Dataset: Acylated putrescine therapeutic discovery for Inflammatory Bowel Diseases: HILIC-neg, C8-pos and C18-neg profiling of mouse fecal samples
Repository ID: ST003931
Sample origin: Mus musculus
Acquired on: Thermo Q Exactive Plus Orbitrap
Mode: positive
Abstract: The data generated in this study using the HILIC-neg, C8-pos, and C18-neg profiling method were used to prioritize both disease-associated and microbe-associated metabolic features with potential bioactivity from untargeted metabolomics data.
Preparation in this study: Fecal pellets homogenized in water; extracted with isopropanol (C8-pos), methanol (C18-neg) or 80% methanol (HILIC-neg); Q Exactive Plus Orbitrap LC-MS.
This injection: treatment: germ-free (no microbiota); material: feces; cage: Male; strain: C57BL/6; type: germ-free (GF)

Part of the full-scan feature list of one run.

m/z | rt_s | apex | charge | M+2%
642.586 | 569 | 4.6e5 | - | -
824.659 | 569 | 3.1e5 | 1 | -
802.677 | 569 | 2.0e5 | 1 | -
640.624 | 569 | 7.6e5 | 1 | 10
480.478 | 569 | 1.0e6 | 1 | 5
463.451 | 569 | 8.8e5 | 1 | -
485.433 | 569 | 7.8e5 | 1 | -
662.606 | 569 | 6.5e5 | 1 | 11
494.494 | 569 | 2.3e5 | 1 | -
279.232 | 570 | 2.4e5 | 1 | -
490.426 | 570 | 3.2e5 | - | -
634.541 | 570 | 2.9e5 | - | -
369.352 | 570 | 2.3e5 | - | -
593.599 | 571 | 4.3e5 | 1 | -
692.617 | 571 | 4.1e5 | 1 | -
670.635 | 571 | 4.2e5 | - | -
369.352 | 571 | 1.8e5 | - | -
671.638 | 572 | 2.1e5 | - | -
730.575 | 572 | 6.8e5 | 1 | 18
688.622 | 572 | 3.7e5 | 1 | 12
628.552 | 572 | 2.9e5 | 1 | 15
684.650 | 572 | 5.7e5 | 1 | -
666.640 | 572 | 3.9e5 | 1 | -
930.656 | 572 | 2.2e5 | 1 | -
836.660 | 572 | 1.8e5 | 1 | -
884.659 | 573 | 1.8e5 | - | -
857.605 | 573 | 2.2e5 | - | -
664.588 | 574 | 9.4e5 | 1 | 11
894.702 | 574 | 2.4e5 | 1 | -
872.721 | 574 | 1.9e5 | 1 | -
679.431 | 575 | 5.1e5 | 1 | 11
704.617 | 575 | 3.9e5 | - | -
682.635 | 575 | 4.2e5 | 1 | -
705.620 | 576 | 1.9e5 | - | -
612.576 | 576 | 1.8e5 | 1 | -
808.665 | 576 | 3.4e5 | - | -
635.502 | 577 | 1.1e6 | 1 | 14
341.305 | 577 | 5.3e5 | 1 | -
832.610 | 577 | 3.6e5 | 1 | 23
787.668 | 577 | 2.7e5 | 1 | -
580.603 | 578 | 1.8e5 | 1 | -
830.709 | 579 | 8.6e5 | 1 | 17
721.594 | 579 | 3.4e5 | - | -
601.517 | 579 | 3.0e5 | 1 | -
813.686 | 580 | 3.2e5 | 1 | -
603.533 | 580 | 1.8e5 | 1 | -
780.591 | 580 | 2.9e5 | 1 | -
626.591 | 580 | 2.0e5 | 1 | -
369.352 | 581 | 3.0e5 | - | -
490.426 | 581 | 2.2e5 | 1 | -
676.622 | 582 | 5.1e5 | 1 | -
654.640 | 582 | 4.8e5 | 1 | 13
624.237 | 582 | 2.1e5 | 1 | 41
882.701 | 582 | 5.6e5 | - | -
860.719 | 582 | 4.0e5 | - | -
620.598 | 582 | 2.4e5 | 1 | -
600.573 | 583 | 2.0e5 | 1 | -
684.651 | 583 | 1.1e6 | 1 | 11
883.705 | 583 | 3.1e5 | - | -
567.457 | 583 | 2.8e5 | - | -
861.723 | 583 | 2.1e5 | - | -
622.613 | 583 | 1.9e5 | 1 | -
536.438 | 584 | 2.4e5 | 1 | -
644.595 | 584 | 2.2e5 | 1 | -
813.568 | 584 | 3.6e5 | 1 | -
654.604 | 585 | 2.3e5 | 1 | -
850.675 | 585 | 3.1e5 | 1 | -
661.517 | 585 | 2.7e5 | 1 | -
613.407 | 585 | 2.2e5 | 2 | -
688.621 | 585 | 1.8e5 | 1 | -
686.607 | 586 | 3.1e5 | - | -
651.533 | 586 | 2.3e5 | - | -
664.625 | 586 | 2.5e5 | 1 | -
573.407 | 586 | 1.9e5 | - | -
648.573 | 587 | 3.7e5 | 1 | 10
627.534 | 587 | 2.1e5 | 1 | -
449.154 | 587 | 5.6e5 | - | -
670.613 | 587 | 2.0e5 | 1 | -
596.599 | 588 | 3.0e5 | 1 | -
369.352 | 588 | 3.0e5 | - | -
822.681 | 588 | 2.0e5 | 1 | -
634.542 | 588 | 1.9e5 | - | -
842.664 | 588 | 1.8e5 | 1 | -
573.523 | 589 | 5.3e5 | - | -
629.549 | 589 | 3.6e5 | 1 | -
951.600 | 589 | 2.0e5 | - | -
775.565 | 589 | 5.2e5 | 1 | -
551.541 | 589 | 3.2e5 | 1 | -
784.625 | 590 | 3.5e5 | 1 | 20
951.266 | 590 | 2.4e5 | 1 | -
646.612 | 590 | 3.3e5 | 1 | -
770.609 | 590 | 2.3e5 | 1 | -
624.629 | 590 | 3.4e5 | 1 | 10
574.526 | 590 | 2.2e5 | - | -
369.352 | 591 | 2.8e5 | - | -
490.426 | 591 | 2.0e5 | - | -
636.558 | 591 | 1.8e5 | - | -
570.526 | 591 | 2.7e5 | 1 | -
575.481 | 591 | 2.4e5 | 1 | -
714.640 | 592 | 3.3e5 | 1 | -
719.596 | 592 | 2.6e5 | 1 | -
852.691 | 592 | 3.0e5 | 1 | -
666.604 | 592 | 5.3e5 | 1 | 12
671.559 | 593 | 8.8e5 | 1 | -
644.596 | 593 | 6.6e5 | 1 | -
875.739 | 593 | 3.2e5 | - | -
650.645 | 593 | 1.8e5 | 1 | -
896.717 | 594 | 8.3e5 | 1 | 16
847.643 | 594 | 2.8e5 | 1 | -
874.735 | 594 | 5.7e5 | - | -
720.649 | 595 | 2.7e5 | - | -
369.352 | 595 | 4.3e5 | - | -
490.426 | 595 | 3.0e5 | - | -
520.509 | 595 | 2.2e5 | - | -
698.666 | 595 | 2.4e5 | - | -
465.467 | 596 | 4.1e5 | 1 | -
835.644 | 596 | 2.8e5 | 1 | 19
661.538 | 596 | 2.3e5 | 1 | -
740.656 | 596 | 2.0e5 | 1 | -
656.583 | 597 | 3.9e5 | 1 | -
688.622 | 597 | 6.0e5 | 1 | -
666.640 | 597 | 4.9e5 | 1 | -
702.638 | 597 | 2.2e5 | 1 | -
685.414 | 597 | 7.0e5 | 1 | -
669.441 | 597 | 5.6e5 | - | -
605.549 | 598 | 1.9e5 | 1 | -
657.623 | 598 | 2.8e5 | - | -
670.445 | 598 | 2.3e5 | - | -
652.661 | 599 | 3.7e5 | 1 | 10
674.642 | 599 | 1.9e5 | 1 | -
836.696 | 599 | 1.8e5 | 1 | -
656.619 | 599 | 5.9e5 | - | -
928.761 | 599 | 2.0e5 | 1 | -
587.538 | 600 | 2.5e5 | - | -
880.722 | 600 | 2.0e5 | 1 | 26
663.533 | 601 | 5.7e5 | 1 | -
341.305 | 601 | 5.0e5 | 1 | -
933.716 | 601 | 3.4e5 | 1 | -
565.555 | 601 | 1.8e5 | 1 | -
541.475 | 601 | 2.1e5 | 1 | -
571.489 | 601 | 1.9e5 | 1 | -
540.470 | 601 | 3.5e5 | - | -
369.352 | 602 | 3.5e5 | - | -
490.426 | 602 | 2.1e5 | - | -
383.331 | 602 | 1.8e5 | - | -
815.701 | 602 | 1.8e5 | 1 | -
660.627 | 602 | 1.9e5 | - | -
818.688 | 603 | 3.2e5 | 1 | 20
638.645 | 603 | 2.4e5 | - | -
823.643 | 603 | 7.5e5 | 1 | 16
609.583 | 603 | 4.7e5 | 1 | 9
626.609 | 603 | 1.9e5 | 1 | -
631.564 | 603 | 9.9e5 | 1 | 10
828.651 | 604 | 1.8e5 | - | -
861.659 | 604 | 9.3e5 | 1 | 18
856.704 | 604 | 3.7e5 | 1 | 20
749.549 | 604 | 2.3e5 | - | -
575.538 | 604 | 3.8e5 | 1 | -
744.594 | 604 | 2.2e5 | 1 | -
835.643 | 604 | 2.0e5 | 1 | -
553.556 | 605 | 2.7e5 | 1 | -
636.630 | 605 | 6.5e5 | 1 | -
682.672 | 605 | 4.0e5 | - | -
369.352 | 605 | 3.6e5 | - | -
704.654 | 605 | 3.3e5 | - | -
490.426 | 605 | 2.4e5 | - | -
658.611 | 605 | 3.3e5 | 1 | -
536.438 | 606 | 5.4e5 | 1 | -
648.630 | 607 | 4.8e5 | 1 | -
670.613 | 607 | 2.4e5 | 1 | -
712.683 | 607 | 2.2e5 | 1 | -
584.562 | 607 | 3.3e5 | 1 | -
915.706 | 607 | 2.9e5 | 1 | -
589.517 | 607 | 2.4e5 | 1 | -
376.297 | 607 | 2.3e5 | - | -
734.665 | 607 | 2.4e5 | 1 | -
540.470 | 608 | 2.1e5 | - | -
672.627 | 608 | 3.1e5 | 1 | -
620.577 | 609 | 5.4e5 | 1 | 14
668.620 | 609 | 1.9e5 | 1 | -
522.525 | 609 | 4.1e5 | 1 | -
673.575 | 609 | 3.1e5 | 1 | -
527.481 | 609 | 2.1e5 | 1 | -
538.454 | 610 | 2.7e5 | 1 | -
569.473 | 610 | 2.3e5 | 1 | -
662.588 | 611 | 1.8e5 | 1 | -
601.554 | 612 | 3.5e5 | 1 | -
654.622 | 612 | 2.1e5 | 1 | 25
579.572 | 612 | 2.2e5 | 1 | -
397.383 | 612 | 3.1e5 | - | -
567.457 | 613 | 1.0e6 | 1 | -
536.438 | 613 | 8.8e5 | 1 | -
891.706 | 613 | 2.5e5 | 1 | -
535.431 | 613 | 1.8e5 | - | -
657.580 | 613 | 2.4e5 | 1 | -
279.232 | 614 | 2.1e5 | 1 | -
674.641 | 614 | 4.2e5 | 1 | -
653.663 | 614 | 2.3e5 | 1 | -
589.553 | 615 | 3.2e5 | - | -
1063.956 | 615 | 2.3e5 | 1 | 37
